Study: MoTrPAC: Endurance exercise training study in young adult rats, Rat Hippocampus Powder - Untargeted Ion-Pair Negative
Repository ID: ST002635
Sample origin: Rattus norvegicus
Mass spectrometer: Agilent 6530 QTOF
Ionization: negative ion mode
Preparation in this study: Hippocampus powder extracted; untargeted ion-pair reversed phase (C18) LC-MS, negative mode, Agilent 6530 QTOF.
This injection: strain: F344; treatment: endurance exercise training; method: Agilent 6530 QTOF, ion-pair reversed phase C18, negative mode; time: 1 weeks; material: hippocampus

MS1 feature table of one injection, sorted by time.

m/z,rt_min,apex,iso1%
1028.988,6.70,1.3e3,-
1035.000,6.70,1.3e3,-
1126.963,6.70,1.0e3,-
1052.943,6.70,9.9e2,-
461.047,6.70,9.7e2,-
910.986,6.70,9.2e2,-
1013.022,6.72,2.8e3,28
917.003,6.72,2.6e3,-
744.985,6.72,2.0e3,-
907.041,6.72,1.8e3,-
1007.008,6.72,1.5e3,-
1000.995,6.72,1.5e3,-
723.009,6.72,1.5e3,-
768.959,6.72,1.4e3,-
1101.037,6.72,1.2e3,-
813.015,6.72,1.2e3,-
341.005,6.72,9.6e2,-
552.983,6.73,3.9e3,-
472.063,6.73,3.7e3,-
634.992,6.73,3.6e3,-
724.996,6.73,3.5e3,-
1185.036,6.73,3.2e3,-
1179.019,6.73,2.7e3,-
1110.996,6.73,2.3e3,37
985.023,6.73,1.6e3,-
1108.976,6.73,1.6e3,-
300.049,6.73,1.6e3,-
948.947,6.73,1.5e3,-
1104.984,6.73,1.4e3,-
994.983,6.73,1.3e3,-
932.971,6.73,1.2e3,-
1024.983,6.73,1.1e3,-
1112.985,6.75,3.9e3,26
1022.983,6.75,3.8e3,-
918.992,6.75,3.7e3,30
746.978,6.75,3.6e3,24
78.960,6.75,3.4e3,-
1016.967,6.75,3.0e3,38
897.008,6.75,3.0e3,36
752.995,6.75,3.0e3,-
